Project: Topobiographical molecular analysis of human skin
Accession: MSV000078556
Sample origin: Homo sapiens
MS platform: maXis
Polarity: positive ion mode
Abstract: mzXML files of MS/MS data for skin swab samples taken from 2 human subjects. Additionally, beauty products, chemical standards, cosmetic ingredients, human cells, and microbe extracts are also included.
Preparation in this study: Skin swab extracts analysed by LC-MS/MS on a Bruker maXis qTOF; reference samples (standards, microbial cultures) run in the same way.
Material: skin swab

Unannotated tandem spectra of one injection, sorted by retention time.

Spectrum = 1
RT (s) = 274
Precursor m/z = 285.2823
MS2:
113.0594, 0.11 / 126.1014, 0.12 / 127.1170, 0.12 / 149.1265, 0.13
181.1609, 0.13 / 187.0279, 0.11 / 206.0965, 0.15 / 209.1158, 0.19
233.0702, 0.11 / 240.2319, 1.00 / 241.2347, 0.25 / 265.2445, 0.15
266.1728, 0.12 / 274.1754, 0.12
END

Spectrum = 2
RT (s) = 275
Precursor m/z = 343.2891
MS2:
105.0332, 0.17 / 106.0386, 0.05 / 163.0751, 0.39 / 164.0769, 0.11
183.1384, 0.03 / 226.1294, 0.03 / 240.2310, 1.00 / 241.2337, 0.22
242.2380, 0.05 / 263.1935, 0.03 / 306.1712, 0.03 / 307.0938, 0.03
307.2505, 0.03 / 343.2919, 0.06
END

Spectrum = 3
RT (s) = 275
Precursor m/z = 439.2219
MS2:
95.0451, 0.67 / 135.1182, 0.60 / 144.0906, 0.63 / 160.0734, 0.56
161.0509, 0.58 / 211.1148, 0.60 / 229.1591, 0.56 / 251.1646, 0.77
309.2052, 0.60 / 400.2404, 0.56 / 405.2577, 0.70 / 420.3261, 0.58
436.2773, 0.98 / 437.2646, 1.00
END

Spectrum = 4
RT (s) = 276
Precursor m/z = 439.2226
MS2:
107.0854, 0.06 / 155.1093, 0.07 / 163.1061, 0.06 / 171.0931, 0.06
219.1140, 0.06 / 249.1551, 0.07 / 313.0908, 0.07 / 331.2169, 0.06
362.0470, 0.06 / 371.2750, 0.07 / 395.2482, 0.06 / 405.2996, 0.07
437.2482, 0.13 / 439.2273, 1.00
END

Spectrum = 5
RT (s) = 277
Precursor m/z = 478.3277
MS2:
91.0587, 0.05 / 95.0897, 0.05 / 184.0759, 0.05 / 196.1081, 0.05
209.1519, 0.05 / 212.1397, 0.05 / 277.1430, 0.17 / 316.2827, 1.00
317.2864, 0.12 / 318.2919, 0.05 / 340.2831, 0.09 / 460.3256, 0.08
461.3323, 0.06 / 475.2628, 0.07
END

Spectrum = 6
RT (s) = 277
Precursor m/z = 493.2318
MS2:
99.0462, 0.57 / 115.0532, 0.42 / 121.0996, 0.43 / 261.1332, 0.72
267.1627, 0.60 / 268.1613, 0.42 / 273.1674, 0.49 / 305.1354, 0.48
454.3269, 0.58 / 461.3083, 0.54 / 462.4900, 0.43 / 473.1717, 0.54
491.2580, 1.00 / 491.3011, 0.42
END

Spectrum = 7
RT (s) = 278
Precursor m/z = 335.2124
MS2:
105.0344, 0.53 / 106.0352, 0.33 / 149.0573, 0.71 / 150.0625, 1.00
151.1191, 0.37 / 155.1118, 0.32 / 159.1240, 0.29 / 163.1112, 0.34
219.0523, 0.29 / 234.1155, 0.33 / 281.2057, 0.30 / 299.1725, 0.35
333.1691, 0.37 / 333.2051, 0.39
END

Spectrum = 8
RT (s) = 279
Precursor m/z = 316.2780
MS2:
100.1116, 0.06 / 105.0336, 0.30 / 106.0337, 0.10 / 125.0964, 0.06
149.0592, 1.00 / 150.0622, 0.25 / 178.1708, 0.06 / 197.1897, 0.08
231.1286, 0.07 / 250.2524, 0.13 / 268.2719, 0.06 / 280.2634, 0.32
281.2636, 0.11 / 282.2769, 0.08
END

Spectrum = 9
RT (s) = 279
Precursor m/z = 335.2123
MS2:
105.0323, 0.09 / 106.0435, 0.11 / 123.9848, 0.09 / 149.0597, 0.39
150.0616, 0.13 / 151.0604, 0.12 / 165.0977, 0.10 / 188.1142, 0.09
217.1290, 0.09 / 238.1266, 0.09 / 280.1430, 0.10 / 314.1189, 0.09
316.2049, 0.09 / 335.2162, 1.00
END

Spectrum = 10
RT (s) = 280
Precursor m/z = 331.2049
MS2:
105.0338, 0.32 / 125.0950, 0.10 / 136.0782, 0.07 / 149.0588, 1.00
150.0641, 0.10 / 171.0994, 0.07 / 173.1145, 0.07 / 173.1355, 0.06
177.1653, 0.11 / 189.1103, 0.14 / 275.1950, 0.09 / 279.1940, 0.21
295.1852, 0.11 / 313.2000, 0.09
END

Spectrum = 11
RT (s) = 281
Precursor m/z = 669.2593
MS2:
101.0667, 0.63 / 129.0679, 1.00 / 136.0859, 0.58 / 169.0999, 0.72
177.1082, 0.65 / 179.0886, 0.65 / 191.1422, 0.74 / 287.1040, 0.58
307.1808, 0.84 / 391.7383, 0.60 / 417.2339, 0.67 / 492.7316, 0.63
609.2404, 0.91 / 667.3696, 0.72
END

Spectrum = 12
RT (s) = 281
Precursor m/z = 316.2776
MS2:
94.0688, 0.06 / 105.0314, 0.22 / 139.1154, 0.06 / 149.0589, 1.00
150.0616, 0.08 / 153.0880, 0.07 / 155.1064, 0.08 / 224.1039, 0.06
261.1855, 0.06 / 279.1957, 0.11 / 280.2640, 0.14 / 281.1989, 0.09
281.2630, 0.07 / 296.1348, 0.06
END

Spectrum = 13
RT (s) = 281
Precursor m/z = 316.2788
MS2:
105.0327, 0.02 / 149.0590, 0.11 / 197.1880, 0.04 / 214.2159, 0.03
248.2352, 0.04 / 250.2525, 0.12 / 251.2541, 0.03 / 262.2494, 0.03
263.2359, 0.04 / 278.2487, 0.02 / 280.2625, 1.00 / 281.2654, 0.22
298.2725, 0.12 / 299.2740, 0.03
END

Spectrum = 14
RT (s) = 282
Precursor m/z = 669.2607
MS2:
117.0730, 0.08 / 131.0855, 0.10 / 135.0766, 0.11 / 141.0691, 0.11
161.0938, 0.10 / 177.0932, 0.09 / 280.2632, 0.43 / 288.2910, 0.10
316.2849, 0.29 / 317.2889, 0.10 / 443.2821, 0.08 / 449.4652, 0.08
500.8098, 0.09 / 669.2704, 1.00
END

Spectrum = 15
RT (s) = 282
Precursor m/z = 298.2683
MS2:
154.1328, 0.08 / 197.1860, 0.07 / 202.1086, 0.07 / 250.2503, 0.22
257.2466, 0.25 / 258.2480, 0.12 / 262.2508, 0.13 / 263.2289, 0.08
268.2588, 0.08 / 275.2542, 0.08 / 278.2388, 0.12 / 280.2626, 1.00
281.2641, 0.24 / 298.2710, 0.22
END

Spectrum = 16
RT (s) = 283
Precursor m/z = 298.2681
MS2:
95.0838, 0.07 / 105.0303, 0.08 / 117.0901, 0.12 / 163.0705, 0.08
227.1350, 0.08 / 248.2297, 0.09 / 250.2513, 0.09 / 257.2465, 0.58
258.2465, 0.16 / 275.2596, 0.13 / 280.2624, 1.00 / 281.2666, 0.22
283.1359, 0.08 / 298.2710, 0.46
END

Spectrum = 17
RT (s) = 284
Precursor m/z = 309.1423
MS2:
91.0532, 0.62 / 107.0501, 0.62 / 115.0526, 0.60 / 133.0639, 0.60
137.0577, 0.67 / 147.0425, 0.68 / 155.0611, 0.59 / 157.0659, 0.74
163.0749, 0.60 / 165.0750, 0.71 / 229.0824, 0.85 / 235.0724, 1.00
259.1108, 0.79 / 290.1811, 0.77
END

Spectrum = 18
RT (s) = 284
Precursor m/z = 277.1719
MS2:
119.0148, 0.48 / 137.0618, 0.52 / 148.1181, 0.55 / 175.0031, 0.50
177.1664, 0.48 / 181.1287, 0.55 / 186.0828, 0.71 / 215.1415, 0.52
221.1198, 0.67 / 223.0694, 0.48 / 225.1349, 0.64 / 231.0470, 1.00
231.9272, 0.48 / 256.0609, 0.69
END

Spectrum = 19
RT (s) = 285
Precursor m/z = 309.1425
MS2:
133.0638, 0.14 / 137.0585, 0.27 / 147.0432, 0.13 / 161.0592, 0.17
162.0684, 0.16 / 163.0718, 0.14 / 175.0766, 0.11 / 189.0890, 0.11
267.0992, 0.15 / 277.1222, 0.12 / 278.1217, 0.11 / 289.1805, 0.12
291.1918, 0.13 / 309.1468, 1.00
END

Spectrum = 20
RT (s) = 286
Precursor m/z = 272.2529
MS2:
127.1112, 0.03 / 141.0685, 0.02 / 201.0952, 0.02 / 210.2241, 0.02
215.1124, 0.02 / 224.2362, 0.19 / 225.2400, 0.05 / 234.1185, 0.02
236.2340, 0.04 / 237.1888, 0.02 / 237.2203, 0.03 / 250.0818, 0.02
254.2475, 1.00 / 255.2498, 0.18
END

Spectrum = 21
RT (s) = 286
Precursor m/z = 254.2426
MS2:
105.0322, 0.49 / 105.0691, 0.21 / 137.0967, 0.21 / 147.1157, 0.24
163.0757, 1.00 / 164.0801, 0.33 / 192.0890, 0.23 / 210.1146, 0.20
223.9790, 0.20 / 224.2387, 0.86 / 236.2377, 0.43 / 237.1123, 0.22
237.2461, 0.26 / 239.0726, 0.23
END

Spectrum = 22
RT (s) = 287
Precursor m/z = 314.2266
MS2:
105.0325, 0.49 / 125.0579, 0.09 / 135.0443, 0.09 / 149.0590, 1.00
165.0917, 0.10 / 173.1355, 0.09 / 181.0538, 0.13 / 209.1176, 0.11
252.1391, 0.09 / 261.1834, 0.16 / 279.1960, 0.16 / 280.2600, 0.10
297.1441, 0.23 / 299.1499, 0.10
END

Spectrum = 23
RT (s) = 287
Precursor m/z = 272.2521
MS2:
109.0619, 0.14 / 141.0945, 0.13 / 155.1039, 0.13 / 177.1673, 0.09
183.1707, 0.09 / 189.1168, 0.09 / 224.2375, 0.08 / 225.0425, 0.08
230.2198, 0.09 / 234.2190, 0.08 / 236.2387, 0.17 / 254.2473, 1.00
255.2518, 0.10 / 257.2518, 0.12
END

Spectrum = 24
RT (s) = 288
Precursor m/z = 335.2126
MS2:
103.0592, 0.33 / 105.0318, 0.55 / 129.0859, 0.35 / 148.0794, 0.34
149.0600, 1.00 / 150.0626, 0.76 / 151.0971, 0.29 / 159.1164, 0.33
179.0370, 0.31 / 223.0991, 0.29 / 244.1189, 0.39 / 278.1964, 0.33
333.1989, 0.49 / 333.3153, 0.30
END

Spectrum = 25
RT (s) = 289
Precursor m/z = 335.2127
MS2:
105.0305, 0.55 / 122.0377, 0.33 / 149.0575, 0.59 / 149.0972, 0.27
169.0681, 0.26 / 179.1034, 0.26 / 213.2384, 0.29 / 217.1260, 0.30
295.1569, 0.29 / 298.2685, 0.28 / 299.0843, 0.47 / 316.2849, 1.00
317.2880, 0.55 / 333.2027, 0.80
END

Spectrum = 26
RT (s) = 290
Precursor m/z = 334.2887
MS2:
95.0870, 0.09 / 105.0342, 0.39 / 123.1163, 0.09 / 138.0994, 0.10
145.0969, 0.16 / 149.0591, 0.93 / 150.0614, 0.18 / 151.0945, 0.10
279.2306, 0.14 / 280.2660, 0.19 / 298.2705, 0.10 / 316.2838, 1.00
317.2907, 0.16 / 332.3099, 0.15
END

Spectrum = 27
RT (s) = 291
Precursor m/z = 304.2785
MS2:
205.1516, 0.03 / 225.2213, 0.05 / 238.2512, 0.05 / 240.1034, 0.04
240.2719, 0.03 / 250.2519, 0.11 / 251.2327, 0.12 / 256.2651, 0.16
268.2634, 0.64 / 269.2659, 0.14 / 286.2728, 1.00 / 287.2765, 0.23
288.2784, 0.04 / 301.0974, 0.03
END

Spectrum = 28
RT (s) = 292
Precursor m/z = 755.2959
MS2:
105.0678, 0.61 / 117.0707, 1.00 / 131.0831, 0.72 / 171.1196, 0.52
253.1552, 0.89 / 304.2846, 0.74 / 349.1170, 0.57 / 365.1354, 0.59
405.1715, 0.52 / 455.2089, 0.56 / 474.7902, 0.56 / 499.2935, 0.74
515.2336, 0.72 / 753.3812, 0.70
END

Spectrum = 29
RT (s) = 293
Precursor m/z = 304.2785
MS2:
105.0364, 0.07 / 107.0891, 0.09 / 123.1163, 0.07 / 163.1466, 0.06
234.1366, 0.07 / 238.2507, 0.10 / 239.1062, 0.07 / 250.2532, 0.07
256.2602, 0.23 / 268.2619, 0.59 / 269.2667, 0.25 / 274.1456, 0.07
286.2730, 1.00 / 287.2761, 0.13
END

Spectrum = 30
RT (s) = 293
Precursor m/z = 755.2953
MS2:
117.0720, 0.13 / 141.0661, 0.13 / 143.0827, 0.13 / 167.0860, 0.11
169.0976, 0.13 / 184.0353, 0.10 / 193.0980, 0.14 / 195.1122, 0.14
295.1706, 0.12 / 313.1857, 0.09 / 365.1309, 0.14 / 591.3180, 0.10
753.4455, 0.11 / 755.3034, 1.00
END

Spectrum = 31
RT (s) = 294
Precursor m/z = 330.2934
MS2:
98.9836, 0.07 / 105.0321, 0.19 / 123.1198, 0.08 / 149.0593, 1.00
150.0625, 0.15 / 209.0237, 0.05 / 228.2270, 0.06 / 277.2160, 0.09
279.2285, 0.08 / 294.2772, 0.51 / 295.2185, 0.14 / 295.2775, 0.16
296.2750, 0.06 / 312.2860, 0.13
END

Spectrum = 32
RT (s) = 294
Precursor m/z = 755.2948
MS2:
103.0558, 0.54 / 117.0713, 0.98 / 173.0962, 0.74 / 195.1136, 1.00
196.1203, 0.63 / 243.1289, 0.57 / 329.7169, 0.56 / 395.1691, 0.72
455.2053, 0.57 / 515.2226, 0.59 / 614.2869, 0.93 / 719.3834, 0.54
751.3552, 0.54 / 753.4340, 0.69
END

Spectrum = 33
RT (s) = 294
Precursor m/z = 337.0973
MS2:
101.9440, 0.12 / 107.0880, 0.12 / 163.0783, 0.13 / 165.0747, 0.12
176.9600, 0.13 / 202.1142, 0.15 / 227.1320, 0.13 / 237.1091, 0.12
238.1627, 0.13 / 295.0921, 0.15 / 307.1598, 0.12 / 320.2338, 0.12
335.1859, 0.34 / 335.2166, 1.00
END

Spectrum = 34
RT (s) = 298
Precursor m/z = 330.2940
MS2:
93.0662, 0.04 / 105.0325, 0.05 / 149.0589, 0.43 / 150.0640, 0.05
211.2055, 0.07 / 262.2525, 0.05 / 264.2678, 0.16 / 276.2672, 0.07
277.2501, 0.05 / 292.2648, 0.06 / 294.2781, 1.00 / 295.2816, 0.28
312.2891, 0.15 / 330.2980, 0.05
END

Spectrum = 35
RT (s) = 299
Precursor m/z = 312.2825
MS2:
105.0325, 0.27 / 125.0942, 0.12 / 133.1058, 0.11 / 149.0341, 0.12
149.0582, 1.00 / 169.1275, 0.10 / 172.1010, 0.10 / 200.0701, 0.10
228.0858, 0.10 / 231.1194, 0.10 / 241.0779, 0.10 / 245.1387, 0.11
255.1470, 0.10 / 294.2780, 0.33
END

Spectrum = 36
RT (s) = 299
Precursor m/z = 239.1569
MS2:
99.0858, 0.08 / 105.0330, 0.34 / 111.0387, 0.07 / 115.0531, 0.07
117.0729, 0.06 / 128.1119, 0.08 / 131.9729, 0.07 / 139.1482, 0.09
152.1129, 0.07 / 162.9335, 0.06 / 163.0744, 1.00 / 164.0802, 0.16
202.1340, 0.07 / 219.1375, 0.07
END

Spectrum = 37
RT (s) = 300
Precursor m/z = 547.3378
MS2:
97.1023, 0.17 / 125.0929, 0.15 / 227.1236, 0.35 / 279.1588, 0.18
337.1003, 0.31 / 359.2433, 0.20 / 360.2421, 0.26 / 369.2257, 0.31
371.2411, 0.21 / 387.2386, 1.00 / 511.3206, 0.23 / 529.3339, 0.38
530.3446, 0.17 / 545.3392, 0.37
END

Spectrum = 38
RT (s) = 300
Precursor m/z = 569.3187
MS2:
131.0882, 0.36 / 184.0759, 0.41 / 223.0337, 0.44 / 322.9506, 0.36
333.2028, 1.00 / 337.1105, 0.41 / 363.2207, 0.44 / 366.1731, 0.39
383.2457, 0.55 / 401.2592, 0.39 / 488.2227, 0.41 / 566.3575, 0.56
567.2629, 0.55 / 567.3310, 0.91
END

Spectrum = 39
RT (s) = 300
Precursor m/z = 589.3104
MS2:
213.1114, 0.29 / 227.1263, 0.55 / 383.2048, 0.43 / 397.2220, 0.31
398.2276, 0.10 / 401.2167, 1.00 / 402.2188, 0.24 / 415.2326, 0.47
416.2326, 0.10 / 535.2882, 0.17 / 553.2985, 0.41 / 554.3020, 0.20
571.3090, 0.57 / 572.3117, 0.10
END

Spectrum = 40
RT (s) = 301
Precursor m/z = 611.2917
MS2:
114.1018, 0.49 / 121.1017, 0.65 / 143.1055, 0.51 / 213.1089, 0.67
237.0938, 0.51 / 240.1527, 0.51 / 293.2133, 0.74 / 317.2840, 0.51
337.1048, 1.00 / 355.2172, 0.54 / 365.1898, 0.54 / 403.2237, 0.79
559.3588, 0.51 / 609.3245, 0.72
END

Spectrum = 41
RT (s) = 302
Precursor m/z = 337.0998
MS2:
129.0655, 0.04 / 135.0822, 0.04 / 137.1338, 0.04 / 155.0844, 0.04
196.0828, 0.05 / 219.1727, 0.04 / 230.0597, 0.04 / 233.0851, 0.04
235.0820, 0.07 / 258.1568, 0.05 / 271.2203, 0.04 / 278.1404, 0.04
335.2113, 0.04 / 337.1030, 1.00
END

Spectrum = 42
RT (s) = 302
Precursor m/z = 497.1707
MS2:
123.0788, 0.05 / 125.0586, 0.03 / 171.1399, 0.03 / 189.8305, 0.03
211.0925, 0.03 / 251.1139, 0.03 / 261.1088, 0.11 / 264.1359, 0.03
291.1571, 0.03 / 328.2816, 0.04 / 381.2228, 0.03 / 495.2559, 0.05
495.3517, 0.04 / 497.1767, 1.00
END

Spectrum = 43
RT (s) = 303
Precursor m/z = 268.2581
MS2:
105.0336, 0.10 / 121.0667, 0.08 / 121.0973, 0.08 / 123.1163, 0.07
133.0966, 0.07 / 135.1175, 0.10 / 159.1163, 0.07 / 213.1310, 0.07
238.2518, 0.17 / 249.1417, 0.13 / 250.2552, 0.25 / 251.2016, 0.07
251.2482, 0.07 / 268.2614, 1.00
END

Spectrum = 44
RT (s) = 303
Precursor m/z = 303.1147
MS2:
135.1158, 0.08 / 139.1083, 0.06 / 162.0388, 0.05 / 181.0834, 0.11
191.1421, 0.05 / 195.1013, 0.10 / 231.2101, 0.06 / 235.1325, 0.05
238.1818, 0.05 / 249.1519, 0.06 / 285.2791, 0.12 / 287.2150, 0.06
293.2098, 0.06 / 303.1188, 1.00
END

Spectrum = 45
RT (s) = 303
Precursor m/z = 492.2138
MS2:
105.0333, 0.42 / 106.0372, 0.14 / 117.0902, 0.42 / 149.0220, 0.14
149.0586, 1.00 / 150.0585, 0.28 / 193.0854, 0.57 / 194.0891, 0.10
265.1030, 0.13 / 273.8889, 0.11 / 279.1953, 0.13 / 341.1023, 0.44
419.2789, 0.13 / 476.3076, 0.10
END

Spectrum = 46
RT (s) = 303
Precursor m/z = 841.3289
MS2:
117.0665, 0.51 / 123.0766, 0.52 / 131.0826, 0.74 / 143.0827, 0.62
165.0721, 0.52 / 181.1072, 0.66 / 192.0916, 0.54 / 194.1084, 0.65
221.1364, 0.58 / 279.1709, 0.80 / 339.1981, 0.58 / 437.2298, 0.51
481.2162, 1.00 / 661.3127, 0.52
END

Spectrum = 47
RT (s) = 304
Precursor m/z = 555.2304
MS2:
125.0950, 0.63 / 131.0863, 1.00 / 145.1016, 0.56 / 173.1316, 0.68
227.1278, 0.55 / 245.1347, 0.68 / 455.2552, 0.70 / 495.2209, 0.59
517.3166, 0.42 / 535.3317, 0.48 / 539.3542, 0.48 / 553.2314, 0.51
553.2855, 0.42 / 553.3437, 0.53
END

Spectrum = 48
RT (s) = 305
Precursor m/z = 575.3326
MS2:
125.0956, 0.33 / 227.1265, 0.78 / 245.1378, 0.42 / 261.1077, 0.21
337.0991, 0.21 / 369.2262, 0.41 / 370.2230, 0.16 / 387.2354, 1.00
388.2408, 0.20 / 397.2186, 0.15 / 415.2299, 0.53 / 539.3178, 0.36
557.3284, 0.96 / 575.3287, 0.15
END

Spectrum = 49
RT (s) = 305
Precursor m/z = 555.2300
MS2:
125.0964, 1.00 / 145.1004, 0.45 / 165.0287, 0.31 / 173.1322, 0.33
227.1386, 0.54 / 236.0510, 0.33 / 261.1138, 0.35 / 266.1496, 0.33
369.1939, 0.41 / 520.3761, 0.33 / 537.3389, 0.35 / 539.3431, 0.33
553.2919, 0.79 / 553.3905, 0.34
END

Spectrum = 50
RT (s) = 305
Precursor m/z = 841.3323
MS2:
91.0524, 0.60 / 119.0820, 0.72 / 145.0983, 0.81 / 185.1332, 0.85
257.1613, 0.57 / 279.1743, 0.96 / 361.1719, 0.72 / 421.1904, 1.00
541.2342, 0.68 / 543.3343, 0.60 / 601.2549, 0.64 / 661.2775, 0.81
806.4316, 0.57 / 822.9222, 0.60
END

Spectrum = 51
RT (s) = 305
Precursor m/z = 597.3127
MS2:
103.0551, 0.11 / 125.0957, 0.19 / 161.0987, 0.11 / 227.1252, 0.16
239.1278, 0.11 / 247.1006, 0.10 / 287.1645, 0.10 / 309.1666, 0.13
337.0965, 0.14 / 388.2425, 0.14 / 430.2149, 0.12 / 551.2458, 0.11
559.3320, 0.13 / 595.3440, 1.00
END

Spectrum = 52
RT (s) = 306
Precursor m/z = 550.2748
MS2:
117.0683, 0.47 / 131.0828, 0.30 / 137.0966, 0.18 / 173.1317, 0.48
233.1532, 1.00 / 234.1575, 0.33 / 337.1055, 0.44 / 473.2417, 0.76
474.2429, 0.37 / 475.2418, 0.17 / 517.3287, 0.18 / 519.0047, 0.18
547.3610, 0.46 / 548.3562, 0.31
END

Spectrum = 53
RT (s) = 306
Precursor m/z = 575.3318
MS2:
125.0958, 0.24 / 227.1272, 0.63 / 228.1314, 0.17 / 245.1377, 0.25
337.1013, 0.17 / 369.2262, 0.47 / 370.2305, 0.16 / 387.2356, 1.00
388.2368, 0.27 / 399.2349, 0.16 / 415.2299, 0.48 / 539.3192, 0.55
557.3315, 0.65 / 558.3342, 0.28
END

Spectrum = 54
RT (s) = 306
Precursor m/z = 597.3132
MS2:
116.0662, 0.11 / 125.0587, 0.17 / 125.0985, 0.18 / 159.0839, 0.11
165.1233, 0.11 / 261.1879, 0.11 / 296.2375, 0.11 / 406.2570, 0.11
499.2316, 0.11 / 501.2816, 0.11 / 508.9313, 0.13 / 560.3298, 0.15
565.2994, 0.11 / 595.3380, 1.00
END

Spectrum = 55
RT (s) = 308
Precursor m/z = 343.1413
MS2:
105.0319, 0.30 / 106.0376, 0.08 / 107.0840, 0.07 / 141.0898, 0.08
142.8452, 0.07 / 163.0751, 1.00 / 164.0789, 0.19 / 209.1138, 0.08
227.1225, 0.08 / 248.1458, 0.07 / 287.2018, 0.07 / 292.1965, 0.11
298.1536, 0.07 / 309.0410, 0.07
END

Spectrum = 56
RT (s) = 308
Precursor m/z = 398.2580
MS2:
109.0640, 0.05 / 135.1229, 0.05 / 160.0860, 0.07 / 175.1122, 0.07
193.1200, 0.10 / 223.1794, 0.05 / 264.2655, 0.08 / 265.2494, 0.06
282.2808, 0.16 / 283.2833, 0.09 / 300.2867, 1.00 / 301.2905, 0.19
302.2960, 0.05 / 398.2632, 0.42
END

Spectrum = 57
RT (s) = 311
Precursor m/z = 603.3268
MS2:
125.0944, 0.12 / 171.1005, 0.07 / 227.1274, 0.60 / 228.1317, 0.07
365.1367, 0.10 / 397.2212, 0.44 / 398.2245, 0.08 / 415.2324, 1.00
416.2364, 0.30 / 549.3055, 0.07 / 567.3163, 0.29 / 568.3183, 0.14
585.3257, 0.40 / 586.3287, 0.14
END

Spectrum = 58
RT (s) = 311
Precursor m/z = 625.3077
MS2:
107.0861, 0.45 / 120.0891, 0.35 / 125.0966, 1.00 / 211.0947, 0.92
227.1301, 0.39 / 289.1729, 0.37 / 398.2304, 0.78 / 415.2277, 0.43
438.1985, 0.36 / 568.3141, 0.38 / 569.3227, 0.47 / 587.3217, 0.37
607.4245, 0.36 / 622.0284, 0.46
END

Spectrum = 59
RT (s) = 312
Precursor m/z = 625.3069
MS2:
93.0688, 0.66 / 107.0828, 0.57 / 125.0979, 0.72 / 131.0473, 0.85
135.0813, 1.00 / 228.1341, 0.60 / 245.0653, 0.68 / 307.1880, 0.77
365.1788, 0.60 / 415.2332, 0.70 / 437.2117, 0.60 / 591.3622, 0.72
607.3253, 0.79 / 622.0143, 0.68
END

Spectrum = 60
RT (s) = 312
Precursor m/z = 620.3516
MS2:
107.0869, 0.19 / 125.0948, 0.16 / 189.1082, 0.16 / 227.1263, 0.43
228.1269, 0.23 / 365.1321, 0.26 / 397.2198, 0.22 / 415.2299, 1.00
416.2372, 0.16 / 567.3192, 0.33 / 585.3266, 0.68 / 586.3328, 0.16
603.3347, 0.20 / 617.3647, 0.20
END

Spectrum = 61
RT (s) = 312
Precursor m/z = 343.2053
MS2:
97.1019, 0.07 / 105.0330, 0.43 / 147.1134, 0.11 / 156.0840, 0.08
163.0748, 1.00 / 164.0782, 0.16 / 223.1141, 0.09 / 243.2531, 0.08
296.1590, 0.07 / 308.2939, 0.21 / 309.2971, 0.12 / 312.1595, 0.07
325.2082, 0.07 / 326.2930, 0.09
END

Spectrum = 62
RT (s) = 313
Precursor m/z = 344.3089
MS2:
95.0835, 0.05 / 105.0325, 0.17 / 163.0749, 0.33 / 164.0773, 0.05
225.2185, 0.10 / 242.2450, 0.06 / 278.2817, 0.17 / 306.2780, 0.04
308.2947, 1.00 / 309.2971, 0.21 / 310.2985, 0.04 / 326.3044, 0.13
327.3071, 0.05 / 344.3138, 0.06
END

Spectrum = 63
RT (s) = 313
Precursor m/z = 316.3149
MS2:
105.0330, 0.30 / 106.0373, 0.11 / 113.0595, 0.07 / 149.0588, 1.00
150.0611, 0.10 / 157.0493, 0.07 / 164.0904, 0.07 / 181.1235, 0.07
233.1523, 0.08 / 262.1934, 0.06 / 279.2320, 0.14 / 292.1389, 0.07
314.1862, 0.07 / 314.3274, 0.06
END

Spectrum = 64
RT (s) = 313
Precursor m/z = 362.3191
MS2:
93.0726, 0.05 / 102.0526, 0.05 / 105.0332, 0.39 / 106.0373, 0.06
163.0768, 1.00 / 164.0773, 0.16 / 277.1763, 0.05 / 308.2884, 0.10
326.3062, 0.38 / 342.3013, 0.07 / 343.1843, 0.05 / 344.3155, 0.84
345.3170, 0.15 / 360.3452, 0.07
END

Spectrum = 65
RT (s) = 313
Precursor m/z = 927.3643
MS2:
95.0487, 0.29 / 129.0680, 0.23 / 181.1048, 0.24 / 217.1234, 0.23
221.1342, 0.29 / 305.1868, 0.34 / 308.2914, 0.23 / 369.2083, 0.27
507.2346, 0.24 / 627.2731, 0.32 / 687.3063, 0.31 / 747.3177, 0.27
923.0152, 1.00 / 924.0189, 0.56
END

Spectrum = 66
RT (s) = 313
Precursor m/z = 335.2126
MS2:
112.0513, 0.75 / 121.0669, 0.60 / 149.0620, 1.00 / 150.0653, 0.60
151.0948, 0.58 / 153.0980, 0.72 / 230.0963, 0.63 / 249.1021, 0.60
272.0990, 0.63 / 301.0340, 0.72 / 308.2692, 0.67 / 324.1955, 0.60
325.1628, 0.65 / 333.2003, 0.60
END

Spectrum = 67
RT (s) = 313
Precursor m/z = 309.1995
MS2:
135.0836, 0.47 / 136.0118, 0.41 / 137.0944, 0.41 / 163.1144, 0.45
167.1402, 0.45 / 191.1164, 0.53 / 208.1436, 0.43 / 249.1052, 0.41
276.2599, 0.41 / 278.2847, 1.00 / 290.2808, 0.72 / 291.1917, 0.52
292.1922, 0.76 / 307.1880, 0.45
END

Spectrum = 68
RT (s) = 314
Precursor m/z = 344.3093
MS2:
105.0332, 0.06 / 163.0752, 0.18 / 164.0782, 0.03 / 225.2195, 0.03
242.2469, 0.05 / 276.2691, 0.02 / 278.2842, 0.11 / 279.2866, 0.03
291.2654, 0.04 / 306.2779, 0.02 / 308.2941, 1.00 / 309.2961, 0.20
326.3047, 0.10 / 327.3064, 0.02
END

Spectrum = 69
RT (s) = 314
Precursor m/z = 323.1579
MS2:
133.0625, 0.08 / 151.0720, 0.11 / 177.0905, 0.08 / 205.1215, 0.07
217.1210, 0.08 / 229.1200, 0.08 / 265.2521, 0.06 / 285.2787, 0.18
295.1664, 0.08 / 307.1878, 0.09 / 308.2922, 0.07 / 321.1086, 1.00
321.1641, 0.08 / 321.2040, 0.36
END

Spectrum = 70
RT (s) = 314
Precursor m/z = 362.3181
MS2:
105.0335, 0.49 / 106.0358, 0.12 / 119.0865, 0.08 / 125.0943, 0.07
163.0754, 1.00 / 164.0749, 0.32 / 179.0636, 0.07 / 246.1516, 0.07
281.1556, 0.08 / 299.1602, 0.08 / 342.3009, 0.35 / 344.3102, 0.15
360.3065, 0.13 / 362.3236, 0.19
END

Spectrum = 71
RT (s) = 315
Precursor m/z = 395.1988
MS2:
105.0322, 0.26 / 106.0371, 0.04 / 111.0419, 0.03 / 123.0421, 0.06
129.0513, 0.06 / 177.0905, 1.00 / 178.0926, 0.13 / 195.1030, 0.02
201.1135, 0.12 / 237.1642, 0.02 / 273.1682, 0.15 / 363.2548, 0.03
377.1961, 0.06 / 392.2342, 0.03
END

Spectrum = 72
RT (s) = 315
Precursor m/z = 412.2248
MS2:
105.0328, 0.23 / 105.0711, 0.03 / 106.0365, 0.03 / 119.0865, 0.08
177.0902, 1.00 / 178.0939, 0.10 / 179.0981, 0.06 / 183.0983, 0.03
195.1030, 0.04 / 201.1104, 0.09 / 273.1702, 0.13 / 377.1927, 0.14
395.2048, 0.03 / 410.2155, 0.03
END

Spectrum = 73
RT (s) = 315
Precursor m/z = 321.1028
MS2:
145.0036, 0.72 / 151.0775, 1.00 / 159.0437, 0.69 / 165.1003, 0.75
165.1258, 0.75 / 171.1269, 0.87 / 193.1236, 0.66 / 203.1189, 0.69
205.1043, 0.78 / 219.1698, 0.81 / 255.0772, 0.75 / 283.2094, 0.84
287.1706, 0.87 / 306.1815, 0.69
END

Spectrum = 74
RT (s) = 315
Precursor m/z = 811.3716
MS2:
109.0660, 0.12 / 121.0988, 0.12 / 236.0052, 0.10 / 279.1987, 0.11
321.0811, 0.12 / 361.0565, 0.10 / 407.1990, 0.11 / 412.2213, 0.11
417.1880, 1.00 / 418.1912, 0.14 / 419.1945, 0.20 / 509.3168, 0.10
556.6177, 0.10 / 594.2079, 0.14
END

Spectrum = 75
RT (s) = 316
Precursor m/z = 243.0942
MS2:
119.0864, 0.07 / 125.0920, 0.07 / 132.9706, 0.07 / 133.0967, 0.07
141.0723, 0.08 / 149.0706, 0.09 / 165.1641, 0.08 / 183.0929, 0.08
189.1594, 0.11 / 207.1355, 0.08 / 223.1644, 0.08 / 227.1979, 0.13
241.2014, 0.08 / 243.0982, 1.00
END

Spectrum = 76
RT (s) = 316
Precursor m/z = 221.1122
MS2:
105.0330, 1.00 / 106.0353, 0.20 / 116.9675, 0.06 / 145.0635, 0.05
159.9677, 0.06 / 163.0735, 0.54 / 164.0768, 0.07 / 173.0622, 0.06
173.1276, 0.06 / 187.1502, 0.09 / 203.1841, 0.06 / 209.0266, 0.06
212.1309, 0.06 / 219.0728, 0.06
END

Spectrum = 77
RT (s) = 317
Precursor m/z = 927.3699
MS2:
161.0937, 0.09 / 183.1141, 0.09 / 193.1015, 0.10 / 196.1219, 0.12
205.1002, 0.10 / 213.1226, 0.15 / 222.1438, 0.09 / 247.9320, 0.10
567.2508, 0.10 / 568.2643, 0.12 / 923.0107, 0.29 / 924.0190, 0.28
925.3814, 0.11 / 927.3821, 1.00
END

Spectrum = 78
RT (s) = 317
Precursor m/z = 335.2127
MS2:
106.0361, 0.55 / 107.0819, 0.34 / 109.0993, 0.42 / 119.0865, 0.35
123.0789, 0.34 / 149.0584, 0.91 / 150.0643, 1.00 / 151.0604, 0.38
179.1408, 0.34 / 197.1312, 0.34 / 250.1730, 0.46 / 251.2528, 0.37
287.1310, 0.35 / 333.2036, 1.00
END

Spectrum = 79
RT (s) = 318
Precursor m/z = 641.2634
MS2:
91.0524, 0.71 / 106.0741, 0.41 / 109.1002, 0.48 / 117.0708, 0.40
121.0668, 0.41 / 171.1161, 0.94 / 177.1083, 0.44 / 193.1237, 0.63
194.1141, 0.41 / 199.1480, 0.54 / 337.1018, 0.62 / 627.3918, 0.68
638.3212, 1.00 / 639.3845, 0.52
END

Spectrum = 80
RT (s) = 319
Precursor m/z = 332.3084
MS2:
95.0839, 0.05 / 105.0324, 0.23 / 119.0843, 0.07 / 149.0592, 1.00
150.0616, 0.19 / 151.0971, 0.05 / 153.0930, 0.05 / 171.1115, 0.05
277.2134, 0.09 / 279.2807, 0.07 / 296.2937, 0.12 / 314.3035, 0.21
315.3036, 0.06 / 326.1493, 0.10
END

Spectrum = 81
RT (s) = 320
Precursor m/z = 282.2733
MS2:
121.1105, 0.39 / 151.0336, 0.41 / 157.1165, 0.36 / 172.0672, 0.42
194.1861, 0.37 / 197.1033, 0.44 / 201.0952, 0.37 / 201.1685, 0.36
205.1614, 0.36 / 221.1908, 0.64 / 227.1321, 0.37 / 252.2666, 1.00
253.2643, 0.66 / 264.2687, 0.53
END

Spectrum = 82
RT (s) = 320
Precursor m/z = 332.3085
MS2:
105.0325, 0.21 / 106.0379, 0.04 / 119.0865, 0.04 / 137.0982, 0.05
149.0595, 1.00 / 150.0628, 0.07 / 155.1057, 0.04 / 195.1404, 0.05
278.2197, 0.04 / 281.2523, 0.05 / 284.1874, 0.04 / 295.2252, 0.04
297.3003, 0.04 / 314.2990, 0.13
END

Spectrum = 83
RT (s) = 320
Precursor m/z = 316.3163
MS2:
105.0319, 0.25 / 106.0349, 0.06 / 106.0823, 0.02 / 109.1014, 0.03
139.1107, 0.03 / 148.9760, 0.03 / 149.0592, 0.66 / 150.0641, 0.18
151.0653, 0.04 / 163.0699, 0.04 / 177.0864, 0.04 / 275.1786, 0.03
301.2527, 0.03 / 316.3202, 1.00
END

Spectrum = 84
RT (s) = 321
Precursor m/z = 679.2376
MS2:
105.0333, 0.07 / 107.0859, 0.15 / 227.1274, 0.07 / 245.0685, 0.07
263.1642, 0.07 / 337.1035, 0.49 / 338.1043, 0.19 / 362.3246, 0.52
363.3292, 0.13 / 364.3288, 0.05 / 365.1349, 1.00 / 366.1367, 0.24
367.1369, 0.09 / 677.3814, 0.06
END

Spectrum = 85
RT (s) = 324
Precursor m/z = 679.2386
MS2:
142.0690, 0.03 / 257.0974, 0.03 / 301.2164, 0.03 / 337.1031, 0.57
338.1040, 0.08 / 365.1342, 1.00 / 365.1940, 0.04 / 365.2278, 0.03
366.1364, 0.26 / 367.1387, 0.03 / 381.1450, 0.03 / 463.1611, 0.03
641.4111, 0.03 / 677.4147, 0.06
END

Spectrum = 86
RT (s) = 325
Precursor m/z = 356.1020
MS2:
95.0857, 0.04 / 105.0314, 0.16 / 149.0341, 0.04 / 149.0590, 1.00
197.0125, 0.07 / 228.1218, 0.06 / 251.1738, 0.03 / 253.1375, 0.04
319.1864, 0.03 / 323.1411, 0.04 / 333.1481, 0.04 / 338.2406, 0.05
353.2327, 0.05 / 354.0883, 0.05
END

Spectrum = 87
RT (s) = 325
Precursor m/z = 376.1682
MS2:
105.0337, 0.29 / 117.0707, 0.02 / 123.1207, 0.02 / 133.0966, 0.02
149.0591, 1.00 / 150.0618, 0.13 / 232.9759, 0.03 / 261.2198, 0.02
263.0965, 0.02 / 267.1568, 0.03 / 337.1031, 0.06 / 338.1016, 0.03
359.1511, 0.03 / 374.1997, 0.02
END

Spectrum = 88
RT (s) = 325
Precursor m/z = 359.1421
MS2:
105.0058, 0.05 / 105.0328, 0.41 / 105.0710, 0.05 / 106.0359, 0.11
119.0885, 0.04 / 149.0597, 0.80 / 150.0659, 0.17 / 163.0743, 1.00
164.0775, 0.13 / 187.0957, 0.05 / 223.1762, 0.04 / 255.1184, 0.05
323.2435, 0.04 / 334.9505, 0.04
END

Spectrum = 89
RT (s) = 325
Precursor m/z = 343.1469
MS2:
105.0322, 0.39 / 141.0684, 0.05 / 149.0589, 0.11 / 149.0996, 0.06
152.9797, 0.06 / 163.0740, 1.00 / 164.0770, 0.08 / 197.1199, 0.07
259.1993, 0.06 / 264.1424, 0.06 / 269.1061, 0.06 / 305.2810, 0.06
323.2542, 0.06 / 325.2412, 0.06
END

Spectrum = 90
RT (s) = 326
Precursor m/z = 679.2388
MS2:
125.0604, 0.03 / 163.0663, 0.03 / 179.1034, 0.04 / 261.2262, 0.03
337.1029, 0.61 / 338.1075, 0.07 / 339.1063, 0.05 / 365.1349, 1.00
366.1394, 0.18 / 367.1408, 0.07 / 379.2123, 0.04 / 417.9081, 0.03
576.2968, 0.04 / 676.3855, 0.05
END

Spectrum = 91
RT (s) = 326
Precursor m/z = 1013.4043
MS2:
117.0686, 0.14 / 135.0774, 0.11 / 191.1009, 0.15 / 193.0932, 0.12
247.1443, 0.14 / 331.2003, 0.28 / 447.2758, 0.12 / 534.2526, 0.14
593.2662, 0.13 / 653.2957, 0.11 / 713.2938, 0.12 / 1009.4628, 0.31
1010.4763, 0.12 / 1013.4152, 1.00
END
